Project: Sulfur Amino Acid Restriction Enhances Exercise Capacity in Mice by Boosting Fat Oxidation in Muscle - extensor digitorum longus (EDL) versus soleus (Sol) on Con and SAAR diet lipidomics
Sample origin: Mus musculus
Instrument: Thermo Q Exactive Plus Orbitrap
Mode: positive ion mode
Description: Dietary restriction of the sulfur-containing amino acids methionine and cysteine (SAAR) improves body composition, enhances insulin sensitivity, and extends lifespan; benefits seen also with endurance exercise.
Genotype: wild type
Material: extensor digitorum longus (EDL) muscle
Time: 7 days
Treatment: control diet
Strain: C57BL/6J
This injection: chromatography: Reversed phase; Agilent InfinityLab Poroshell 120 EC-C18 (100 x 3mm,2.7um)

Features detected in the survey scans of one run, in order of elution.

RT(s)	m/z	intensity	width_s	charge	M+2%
342	628.649	4.6e5	6	-	-
342	850.519	4.2e5	8	3	-
342	865.195	3.1e5	6	3	-
343	639.154	1.2e6	8	-	-
343	860.535	1.1e6	7	3	-
343	845.860	1.1e6	8	3	-
343	638.903	1.0e6	7	2	-
343	675.668	5.1e5	10	-	-
343	664.414	5.0e5	20	2	-
343	664.662	4.6e5	8	-	-
345	661.167	1.2e6	8	-	-
345	889.886	1.1e6	7	3	-
345	650.161	1.1e6	10	2	-
345	875.210	1.0e6	7	3	-
345	649.910	9.8e5	7	2	-
345	671.923	9.6e5	8	2	-
345	660.916	8.6e5	8	2	-
345	686.675	4.1e5	8	-	-
345	686.424	3.4e5	7	2	-
345	675.418	3.2e5	8	2	-
346	694.187	1.2e6	8	2	-
346	672.174	1.1e6	7	-	-
346	683.180	1.0e6	10	-	-
346	693.936	8.6e5	7	2	-
346	682.929	8.4e5	7	2	-
346	904.562	8.1e5	8	3	-
346	558.956	5.5e5	7	-	-
346	697.681	4.8e5	8	-	-
346	672.675	4.5e5	6	-	-
346	550.151	4.4e5	10	-	-
346	730.701	4.3e5	7	-	-
346	708.688	4.1e5	10	-	-
346	719.444	3.9e5	6	-	-
346	719.695	3.7e5	8	-	-
346	541.346	3.5e5	6	-	-
347	705.193	1.2e6	8	2	-
347	716.200	1.0e6	10	2	-
347	948.922	9.3e5	7	-	-
347	933.913	8.8e5	7	3	-
347	704.943	8.0e5	8	2	-
347	919.237	7.9e5	8	3	-
347	567.762	6.5e5	6	-	-
347	576.767	5.7e5	7	-	-
347	949.591	4.5e5	7	-	-
347	549.951	4.0e5	6	-	-
347	741.708	4.0e5	10	-	-
347	585.171	3.9e5	10	-	-
347	314.232	3.8e5	10	-	-
347	558.756	3.7e5	6	-	-
347	559.157	3.5e5	6	-	-
349	727.206	1.4e6	7	-	-
349	738.213	1.2e6	10	2	-
349	738.464	1.0e6	10	-	-
349	748.968	9.7e5	7	2	-
349	716.451	9.6e5	8	-	-
349	726.955	8.4e5	8	2	-
349	602.983	8.0e5	6	-	-
349	949.256	7.9e5	7	-	-
349	585.372	7.3e5	7	-	-
349	594.177	6.7e5	8	-	-
349	963.263	6.2e5	7	3	-
349	585.573	6.1e5	6	-	-
349	977.938	6.0e5	7	3	-
349	727.708	4.8e5	8	-	-
349	593.977	4.8e5	7	-	-
349	752.714	4.3e5	8	-	-
349	992.613	4.2e5	6	3	-
349	774.727	3.7e5	8	-	-
349	752.463	3.4e5	6	-	-
349	741.959	3.3e5	8	-	-
350	782.239	1.6e6	8	2	-
350	771.232	1.4e6	8	2	-
350	760.226	1.4e6	8	2	-
350	749.219	1.3e6	7	2	-
350	629.398	1.1e6	7	-	-
350	620.593	1.0e6	7	-	-
350	770.982	1.0e6	7	2	-
350	611.788	9.2e5	8	-	-
350	620.793	9.0e5	7	-	-
350	759.975	8.7e5	8	2	-
350	603.183	6.3e5	7	-	-
350	620.994	5.5e5	6	-	-
350	602.782	5.3e5	6	-	-
350	629.799	4.5e5	11	-	-
350	763.721	4.1e5	7	-	-
350	796.740	4.0e5	6	-	-
350	594.579	3.7e5	7	-	-
352	804.252	1.5e6	8	2	-
352	793.245	1.3e6	8	2	-
352	647.009	1.1e6	10	-	-
352	781.988	1.0e6	7	2	-
352	638.203	1.0e6	8	-	-
352	804.001	9.4e5	7	2	-
352	792.995	9.3e5	10	2	-
352	647.209	9.1e5	8	-	-
352	638.403	8.1e5	8	-	-
352	638.003	7.5e5	11	-	-
352	646.808	7.4e5	7	-	-
352	629.599	7.3e5	7	-	-
352	629.197	5.8e5	8	-	-
352	638.604	5.2e5	7	-	-
352	807.746	3.2e5	6	-	-
353	826.265	1.5e6	7	-	-
353	848.529	1.4e6	8	-	-
353	815.259	1.4e6	7	2	-
353	837.522	1.3e6	8	-	-
353	682.229	1.2e6	8	-	-
353	655.814	1.1e6	8	-	-
353	815.008	1.0e6	7	2	-
353	664.619	1.0e6	10	-	-
353	664.820	9.6e5	7	-	-
353	656.014	9.5e5	8	-	-
353	673.625	8.7e5	8	-	-
353	826.014	8.1e5	10	2	-
353	682.631	7.6e5	7	-	-
353	655.613	7.5e5	7	-	-
353	673.825	6.3e5	8	-	-
353	656.215	5.4e5	7	-	-
353	564.360	3.9e5	11	-	-
353	549.517	3.9e5	7	-	-
353	557.022	3.4e5	7	-	-
354	848.278	1.4e6	8	2	-
354	837.272	1.2e6	10	2	-
354	859.285	1.2e6	8	2	-
354	682.429	1.1e6	6	-	-
354	691.035	1.1e6	8	-	-
354	859.536	1.1e6	8	-	-
354	673.424	9.6e5	7	-	-
354	699.840	8.6e5	7	-	-
354	691.235	8.6e5	10	-	-
354	700.040	7.8e5	8	-	-
354	870.041	7.7e5	7	2	-
354	709.046	7.2e5	7	-	-
354	870.793	6.9e5	10	-	-
354	848.027	6.7e5	8	1	-
354	682.029	6.4e5	7	-	-
354	699.639	6.3e5	8	-	-
354	673.224	6.3e5	8	-	-
354	691.436	5.8e5	7	-	-
354	586.206	5.6e5	8	-	-
354	571.698	5.5e5	7	-	-
354	579.035	5.5e5	7	-	-
354	578.868	5.2e5	8	3	-
354	586.039	5.1e5	7	3	-
354	860.037	4.2e5	6	-	-
356	881.298	1.1e6	10	2	-
356	892.305	9.9e5	7	2	-
356	717.651	9.7e5	7	-	-
356	892.555	9.3e5	6	-	-
356	708.645	9.2e5	7	-	-
356	903.311	9.1e5	7	2	-
356	914.568	8.6e5	8	-	-
356	708.846	8.4e5	8	-	-
356	903.562	7.9e5	7	-	-
356	593.543	6.8e5	7	3	-
356	735.061	6.4e5	10	-	-
356	717.250	6.3e5	6	-	-
356	881.047	6.1e5	10	2	-
356	708.443	5.6e5	7	-	-
356	564.192	5.4e5	6	-	-
356	615.557	5.2e5	7	-	-
356	601.049	4.9e5	8	-	-
356	608.219	4.4e5	10	-	-
356	914.067	4.3e5	7	-	-
356	726.055	4.3e5	7	-	-
356	709.247	4.1e5	8	-	-
356	903.060	4.0e5	6	-	-
356	893.057	3.9e5	6	-	-
357	726.256	7.6e5	7	-	-
357	717.451	7.6e5	8	-	-
357	914.317	7.3e5	7	2	-
357	735.261	7.2e5	8	-	-
357	726.456	6.9e5	8	-	-
357	925.324	6.4e5	7	2	-
357	936.331	6.2e5	7	2	-
357	726.657	6.1e5	6	-	-
357	752.872	6.0e5	7	-	-
357	743.866	5.9e5	8	-	-
357	744.067	5.8e5	10	-	-
357	936.582	5.5e5	7	-	-
357	622.894	5.5e5	6	3	-
357	761.477	5.0e5	10	-	-
357	752.671	5.0e5	10	-	-
357	630.232	4.7e5	10	3	-
357	735.462	4.5e5	7	-	-
357	925.073	4.4e5	8	-	-
357	734.860	4.3e5	7	-	-
357	700.241	4.3e5	10	-	-
357	947.337	3.8e5	10	-	-
357	743.665	3.2e5	7	-	-
357	601.216	3.1e5	8	-	-
359	770.482	5.0e5	8	-	-
359	761.677	4.9e5	11	-	-
359	947.588	4.4e5	8	-	-
359	630.398	4.1e5	10	-	-
359	770.282	4.1e5	7	-	-
359	958.344	4.0e5	7	2	-
359	788.093	3.4e5	7	-	-
360	266.172	6.2e5	8	-	-
360	958.595	3.1e5	11	-	-
